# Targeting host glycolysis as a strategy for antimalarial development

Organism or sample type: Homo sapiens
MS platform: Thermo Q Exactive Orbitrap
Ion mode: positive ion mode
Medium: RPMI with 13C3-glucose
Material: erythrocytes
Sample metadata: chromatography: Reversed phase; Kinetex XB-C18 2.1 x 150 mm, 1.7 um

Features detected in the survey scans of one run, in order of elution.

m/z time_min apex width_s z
148.097 0.37 6.3e4 15 -
193.144 0.40 6.0e4 6 -
183.113 0.40 5.4e4 15 -
209.190 0.41 6.1e4 13 -
223.169 0.41 6.1e4 11 -
175.112 0.42 5.0e4 6 -
117.070 0.44 6.1e4 37 -
131.123 0.46 6.0e4 5 -
150.951 0.47 5.9e4 6 -
377.263 0.47 5.5e4 3 -
146.981 0.47 5.3e4 7 -
174.113 0.47 5.2e4 9 -
173.117 0.49 6.2e4 22 -
134.060 0.49 6.0e4 13 -
187.133 0.49 5.0e4 4 -
195.949 0.50 1.9e5 54 -
181.086 0.50 6.5e4 40 -
293.855 0.50 6.0e4 5 -
223.944 0.51 1.1e5 51 -
135.970 0.51 6.4e4 5 -
85.041 0.51 5.6e4 30 -
99.092 0.52 6.7e4 34 -
239.106 0.53 1.0e5 17 -
131.123 0.53 6.7e4 7 -
223.169 0.53 5.1e4 5 -
207.159 0.56 6.4e4 38 -
157.061 0.56 5.4e4 6 -
178.058 0.57 6.9e4 15 -
97.077 0.57 5.9e4 7 -
189.066 0.57 4.9e4 5 -
158.118 0.59 6.2e4 6 -
167.056 0.59 5.7e4 9 -
131.071 0.59 5.7e4 9 -
126.066 0.61 6.3e4 39 -
155.118 0.61 4.7e4 5 -
152.128 0.62 8.1e4 46 -
131.123 0.62 6.9e4 6 -
120.024 0.64 1.1e5 54 -
215.125 0.64 9.6e4 44 -
146.982 0.64 5.9e4 7 -
101.097 0.64 4.8e4 3 -
191.082 0.65 6.3e4 26 -
135.970 0.66 6.6e4 21 -
209.190 0.66 5.4e4 16 -
180.990 0.66 5.3e4 5 -
245.078 0.67 1.0e5 42 -
162.949 0.67 7.5e4 7 -
115.059 0.67 6.2e4 18 -
150.951 0.67 6.0e4 8 -
189.127 0.67 5.4e4 7 -
141.055 0.67 5.3e4 6 -
191.164 0.68 7.8e4 46 -
111.522 0.68 5.7e4 7 -
308.091 0.69 7.2e4 52 -
215.912 0.69 6.4e4 16 -
142.959 0.69 6.0e4 6 -
88.005 0.69 5.9e4 6 -
137.046 0.70 5.7e4 19 -
142.098 0.70 5.4e4 13 -
122.060 0.71 2.5e5 49 -
275.889 0.71 9.2e4 48 -
131.123 0.71 7.3e4 13 -
158.986 0.71 7.3e4 30 -
140.045 0.71 6.2e4 4 -
183.113 0.71 6.0e4 6 -
392.287 0.71 6.0e4 17 -
181.097 0.71 6.0e4 9 -
114.957 0.72 5.6e4 13 -
165.128 0.72 4.8e4 5 -
180.066 0.74 5.4e4 15 -
204.967 0.75 1.0e5 49 -
201.123 0.75 5.8e4 32 -
108.518 0.76 7.7e4 24 -
183.081 0.76 6.0e4 12 -
157.061 0.76 5.5e4 12 -
182.093 0.77 5.8e4 11 -
116.967 0.78 1.8e5 48 -
239.106 0.79 5.8e4 7 -
223.169 0.79 5.4e4 15 -
97.077 0.79 4.9e4 6 -
227.983 0.80 9.3e4 44 -
136.105 0.80 7.5e4 25 -
102.536 0.80 6.4e4 5 -
131.534 0.83 5.6e4 4 -
103.051 0.84 5.9e4 20 -
122.097 0.84 5.6e4 9 -
91.058 0.84 5.4e4 7 -
266.233 0.85 8.7e4 41 -
131.114 0.85 6.4e4 8 -
162.998 0.85 5.8e4 13 -
158.003 0.86 7.8e4 44 -
217.003 0.86 5.9e4 18 -
178.058 0.86 5.8e4 9 -
101.509 0.87 7.8e4 33 -
217.957 0.89 1.6e5 33 -
122.547 0.89 1.4e5 32 -
258.887 0.89 7.5e4 34 -
193.144 0.89 6.8e4 29 -
164.079 0.89 5.7e4 6 -
153.956 0.90 2.4e5 35 -
163.965 0.90 1.9e5 49 -
303.058 0.90 1.6e5 40 -
154.942 0.90 1.3e5 46 -
210.933 0.90 1.3e5 42 -
202.988 0.90 1.1e5 32 -
122.020 0.90 9.9e4 47 -
89.941 0.90 9.8e4 43 -
117.935 0.90 9.6e4 47 -
236.939 0.90 9.5e4 36 -
181.951 0.90 9.1e4 38 -
215.912 0.90 7.7e4 7 -
163.148 0.90 6.9e4 42 -
114.957 0.90 6.8e4 7 -
179.972 0.90 6.7e4 28 -
146.982 0.90 6.4e4 14 -
142.962 0.90 6.3e4 6 -
238.928 0.92 1.4e5 46 -
159.965 0.92 1.1e5 43 -
149.117 0.92 8.9e4 43 -
150.014 0.92 7.9e4 46 -
101.108 0.92 7.6e4 56 -
142.991 0.92 7.1e4 24 -
100.073 0.92 6.6e4 30 -
307.083 0.92 6.1e4 18 -
97.515 0.94 7.6e4 22 -
180.990 0.95 6.4e4 7 -
189.124 0.96 1.9e5 11 -
158.972 0.96 8.8e4 52 -
128.971 0.96 7.8e4 49 -
198.209 0.97 1.9e5 5 -
159.962 0.97 8.6e4 50 -
181.988 0.98 1.1e5 5 -
184.970 0.99 2.7e5 5 -
203.007 0.99 2.6e5 5 -
117.991 0.99 1.6e5 3 -
71.074 0.99 1.6e5 7 -
168.025 0.99 1.3e5 3 -
207.986 1.00 2.8e5 5 -
250.960 1.00 2.7e5 5 -
101.532 1.00 2.6e5 5 -
91.028 1.00 2.4e5 9 -
79.520 1.00 1.6e5 9 -
170.066 1.02 2.7e5 5 -
186.061 1.02 2.5e5 4 -
95.546 1.02 2.5e5 5 -
97.512 1.02 2.5e5 12 -
285.155 1.02 2.3e5 4 -
92.026 1.02 2.2e5 4 -
109.020 1.02 2.1e5 8 -
162.974 1.02 2.0e5 6 -
160.028 1.02 1.7e5 3 -
175.045 1.02 1.6e5 3 -
172.181 1.02 1.5e5 7 -
96.535 1.02 1.5e5 4 -
155.030 1.02 1.4e5 3 -
116.002 1.02 1.4e5 13 -
193.082 1.02 1.4e5 4 -
139.018 1.02 1.2e5 7 -
129.979 1.02 1.2e5 6 -
268.948 1.03 2.8e5 3 -
172.045 1.03 2.7e5 5 -
124.025 1.03 2.6e5 4 -
182.962 1.03 2.6e5 3 -
85.029 1.03 2.5e5 4 -
293.971 1.03 2.3e5 3 -
125.012 1.03 2.2e5 3 -
170.030 1.03 2.2e5 4 -
263.010 1.03 2.2e5 3 -
288.955 1.03 2.1e5 3 -
115.012 1.03 2.1e5 3 -
134.996 1.03 2.0e5 3 -
183.062 1.03 2.0e5 4 -
190.989 1.03 1.9e5 3 -
198.940 1.03 1.6e5 3 -
277.025 1.03 1.6e5 3 -
278.987 1.03 1.5e5 3 -
145.009 1.03 1.5e5 3 -
80.518 1.03 1.5e5 3 -
132.051 1.03 1.4e5 4 -
234.181 1.03 1.4e5 3 -
92.542 1.03 1.3e5 5 -
184.961 1.03 1.2e5 25 -
171.044 1.03 1.2e5 3 -
89.546 1.04 2.1e5 5 -
309.974 1.04 1.9e5 3 -
159.149 1.04 1.5e5 3 -
229.141 1.04 1.1e5 3 -
112.087 1.05 2.7e5 8 -
215.088 1.05 2.2e5 3 -
123.595 1.05 2.2e5 5 -
204.220 1.05 1.6e5 3 -
213.146 1.05 1.5e5 6 -
114.559 1.06 2.2e5 6 -
185.115 1.06 1.5e5 8 -
291.976 1.06 1.5e5 3 -
213.110 1.06 1.1e5 5 -
220.931 1.07 2.7e5 4 -
402.899 1.07 2.6e5 4 -
386.925 1.07 2.5e5 3 -
470.886 1.07 2.1e5 3 -
